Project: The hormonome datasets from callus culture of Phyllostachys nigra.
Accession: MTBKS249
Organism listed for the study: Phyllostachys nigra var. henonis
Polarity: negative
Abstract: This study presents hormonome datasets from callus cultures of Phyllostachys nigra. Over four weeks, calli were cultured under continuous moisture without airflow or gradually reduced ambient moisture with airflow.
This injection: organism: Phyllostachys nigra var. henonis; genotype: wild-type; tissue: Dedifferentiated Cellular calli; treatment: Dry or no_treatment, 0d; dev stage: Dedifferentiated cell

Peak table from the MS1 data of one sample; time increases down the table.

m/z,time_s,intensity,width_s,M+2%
269.131,866,1.5e3,3,-
263.006,867,3.4e4,5,-
268.999,867,2.4e3,7,-
263.140,868,1.1e4,5,-
269.067,868,6.1e3,6,-
209.155,872,1.3e3,10,-
214.003,873,2.3e3,5,-
214.182,873,1.2e3,3,-
209.021,874,1.1e3,2,-
214.109,875,1.3e4,5,-
209.101,876,2.1e3,8,-
209.013,877,1.7e3,3,-
214.117,877,5.5e5,5,-
209.094,878,7.7e3,42,-
209.056,878,1.5e3,21,-
209.077,880,2.1e3,6,-
209.014,881,9.6e2,2,-
214.145,882,7.8e6,5,-
209.082,883,2.6e4,11,-
209.046,885,1.0e4,149,-
209.067,886,1.1e4,148,-
214.080,891,9.6e2,4,-
209.021,892,9.2e2,3,-
214.003,892,1.8e3,9,-
214.063,894,1.7e3,9,-
209.101,895,6.5e4,6,-
214.036,896,7.3e2,2,-
214.109,897,1.7e5,7,-
208.940,900,2.7e3,21,-
209.013,902,1.4e3,9,-
209.155,903,1.5e3,4,-
214.145,904,5.4e4,6,-
214.072,906,1.1e3,8,-
209.082,906,3.0e4,12,-
209.020,908,8.8e2,2,-
208.985,909,1.5e3,15,-
214.117,910,2.2e5,5,-
209.155,912,4.9e3,2,-
214.149,912,4.9e5,5,-
209.107,913,2.1e4,3,-
209.119,914,5.1e6,6,-
214.072,915,9.8e2,4,-
209.109,916,2.9e4,5,-
209.133,916,8.0e3,3,-
214.072,917,1.2e3,3,-
214.081,917,9.8e2,2,-
214.088,917,6.7e2,2,-
214.145,921,1.4e4,16,-
214.063,921,1.8e3,29,-
214.036,923,7.9e2,3,-
214.072,924,1.3e3,3,-
214.150,926,1.3e4,7,-
208.985,927,1.9e3,15,-
214.073,928,1.0e3,4,-
214.091,928,2.7e3,6,-
209.056,930,1.5e3,4,-
214.072,934,9.3e2,3,-
209.059,938,4.0e3,6,-
209.155,938,1.4e3,4,-
214.154,941,1.7e3,8,-
214.036,941,1.1e3,5,-
209.155,942,1.2e3,7,-
209.020,942,9.9e2,3,-
208.984,943,1.4e3,2,-
214.072,944,1.1e3,6,-
208.985,945,1.4e3,11,-
214.036,950,1.0e3,4,-
209.155,952,1.6e3,2,-
209.013,953,1.4e3,5,-
214.153,955,1.9e3,4,-
209.101,956,6.1e4,6,-
214.153,959,2.2e3,6,-
209.155,960,8.4e2,2,-
208.985,962,1.8e3,12,-
209.013,962,1.5e3,8,-
214.182,962,1.8e3,3,-
214.072,963,1.4e3,10,-
214.003,963,2.1e3,18,-
209.072,967,2.2e4,6,-
209.082,969,3.9e5,6,-
209.101,969,1.1e5,6,-
214.109,969,5.0e3,11,-
209.021,973,8.6e2,2,-
214.063,974,2.2e3,9,-
214.153,975,3.5e3,8,-
214.036,983,1.1e3,7,-
209.155,983,2.0e3,22,-
209.014,985,9.8e2,2,-
214.072,986,1.2e3,15,-
214.134,987,2.4e3,2,-
214.145,989,5.6e5,6,-
209.101,991,1.2e3,3,-
214.080,992,1.1e3,4,-
214.036,993,1.0e3,4,-
214.153,995,2.1e3,3,-
209.101,995,1.1e3,4,-
209.021,996,1.1e3,3,-
214.109,998,2.3e3,13,-
214.003,998,1.8e3,12,-
209.013,1000,1.9e3,2,-
209.057,1001,2.3e3,12,-
209.013,1003,1.5e3,2,-
214.072,1003,1.3e3,14,-
214.153,1004,4.6e3,10,-
214.036,1005,8.1e2,4,-
209.101,1005,1.0e3,6,-
209.014,1007,1.0e3,5,-
209.155,1011,2.6e3,11,-
209.013,1012,1.1e3,2,-
209.005,1012,5.8e3,103,-
209.057,1012,1.5e3,4,-
209.021,1016,1.1e3,5,-
209.013,1016,1.7e3,2,-
208.940,1017,3.5e3,41,-
214.080,1018,9.0e2,3,-
214.003,1019,1.8e3,10,-
209.014,1019,1.1e3,2,-
331.095,1021,1.8e3,4,-
333.229,1021,3.0e3,4,-
333.219,1022,2.7e3,9,-
331.104,1022,7.2e3,21,-
331.082,1023,1.5e3,3,-
331.071,1024,5.6e3,6,-
333.182,1024,2.1e4,6,-
331.119,1024,1.2e4,7,-
331.140,1025,9.0e3,22,-
333.100,1026,1.5e3,3,-
333.111,1028,3.0e3,10,-
331.177,1030,5.4e4,18,-
333.208,1030,2.2e3,5,-
333.023,1033,2.3e3,12,-
330.983,1033,1.8e3,4,-
333.171,1034,1.7e4,8,-
333.219,1035,2.2e3,9,-
331.119,1036,1.9e4,6,-
333.156,1037,5.5e3,31,-
333.255,1037,2.5e3,5,-
331.249,1037,1.0e5,5,-
333.229,1038,2.6e3,15,-
331.047,1038,6.9e3,6,-
331.167,1038,4.5e3,10,-
333.147,1039,7.0e3,19,-
331.156,1041,5.6e3,21,-
333.192,1044,8.8e4,6,-
331.156,1046,8.1e3,4,-
333.183,1047,1.7e3,4,-
333.031,1048,7.5e3,8,-
331.214,1049,1.4e5,8,-
331.000,1049,1.4e4,30,-
333.245,1051,6.8e4,9,-
331.240,1051,9.1e6,9,-
333.192,1054,2.1e5,6,-
331.000,1055,1.7e4,11,-
331.156,1056,9.7e3,6,-
333.229,1056,2.1e3,5,-
331.120,1057,4.2e3,5,-
333.111,1059,2.3e3,15,-
331.141,1059,6.5e3,6,-
331.240,1062,5.8e6,6,-
333.245,1062,4.3e4,7,-
331.156,1066,8.9e3,6,-
333.229,1066,2.3e3,5,-
333.120,1069,4.5e3,61,-
331.132,1072,2.9e3,2,-
333.031,1072,1.8e3,4,-
333.229,1072,1.5e3,4,-
333.111,1073,2.4e3,11,-
333.182,1074,3.7e3,14,-
331.177,1075,8.6e4,9,-
331.204,1078,3.1e3,6,-
331.070,1079,3.1e3,6,-
333.168,1082,2.5e6,6,-
331.249,1082,1.6e5,6,-
330.983,1086,1.3e3,9,-
333.022,1088,2.0e3,3,-
333.120,1088,3.8e3,26,-
331.205,1088,3.7e3,4,-
333.101,1089,2.5e3,5,-
333.111,1089,1.6e3,3,-
333.219,1090,3.0e3,8,-
331.213,1090,1.1e5,16,-
331.249,1092,4.6e5,5,-
333.256,1092,1.2e4,5,-
333.062,1093,5.0e3,7,-
333.050,1093,1.8e3,3,-
333.135,1095,9.9e3,12,-
333.192,1095,7.6e4,8,-
331.177,1096,6.7e4,14,-
333.023,1097,2.3e3,9,-
331.119,1098,7.2e3,12,-
330.984,1099,2.2e3,2,-
333.229,1102,5.3e3,14,-
333.099,1102,1.5e3,2,-
331.155,1103,1.6e4,12,-
331.203,1103,4.8e3,10,-
331.104,1104,6.2e3,37,-
333.156,1104,4.9e3,21,-
331.132,1105,2.5e3,14,-
333.062,1106,1.1e3,3,-
331.167,1106,2.8e3,7,-
331.000,1107,1.6e4,47,-
333.023,1108,2.1e3,6,-
331.083,1109,4.6e3,5,-
331.192,1109,2.2e3,4,-
322.130,1111,2.0e3,18,-
328.141,1113,2.8e3,3,-
322.070,1113,1.9e3,2,-
328.158,1115,3.2e3,5,-
328.177,1121,7.4e3,15,-
322.186,1122,1.7e3,4,-
328.120,1122,3.0e3,5,-
328.140,1123,3.1e3,3,-
328.238,1123,5.7e3,2,-
328.222,1125,2.3e6,9,-
328.168,1128,2.1e3,2,-
328.196,1130,3.4e3,4,-
328.117,1130,2.2e3,3,-
328.139,1131,7.1e3,6,-
322.130,1132,2.7e3,3,-
328.120,1134,3.4e3,2,-
322.094,1137,1.0e3,3,-
322.130,1140,2.5e3,14,-
322.187,1140,1.6e3,3,-
328.201,1141,5.5e3,8,-
322.115,1141,1.1e3,3,-
328.242,1141,6.1e3,5,-
328.205,1142,3.8e3,5,-
322.094,1143,1.6e3,2,-
328.149,1147,3.1e3,10,-
322.094,1149,2.9e3,13,-
328.249,1151,5.4e3,8,-
328.120,1151,2.4e3,8,-
322.130,1152,2.1e3,9,-
328.231,1153,1.7e4,4,-
322.151,1155,4.1e3,8,-
322.203,1158,2.9e4,8,-
328.222,1159,1.1e6,8,-
322.175,1160,2.6e4,10,-
322.211,1164,2.3e3,6,-
328.232,1164,2.6e4,6,-
328.177,1166,1.1e4,9,-
328.291,1172,6.5e3,3,-
322.167,1172,2.0e4,8,-
328.223,1174,5.7e6,7,-
322.203,1174,2.0e6,7,-
328.185,1175,1.8e4,12,-
328.149,1180,2.7e3,4,-
322.152,1182,1.4e3,3,-
322.130,1183,2.2e3,3,-
328.177,1183,3.9e3,12,-
328.120,1185,1.8e3,4,-
328.243,1186,4.0e3,6,-
328.149,1187,2.3e3,2,-
322.094,1188,1.2e3,2,-
328.140,1190,1.9e3,4,-
322.175,1192,2.1e4,8,-
328.120,1195,1.6e3,5,-
328.089,1196,1.5e3,2,-
322.211,1197,3.6e3,5,-
328.158,1197,1.8e3,8,-
328.120,1198,2.6e3,4,-
328.149,1204,4.4e3,9,-
322.136,1205,3.2e4,8,-
328.141,1212,5.8e3,7,-
322.188,1214,1.9e3,8,-
322.211,1214,1.7e3,10,-
328.157,1218,2.3e3,8,-
328.120,1219,2.1e3,4,-
328.248,1221,1.5e3,7,-
328.120,1222,1.4e3,2,-
328.120,1225,1.3e3,3,-
322.212,1226,1.3e3,3,-
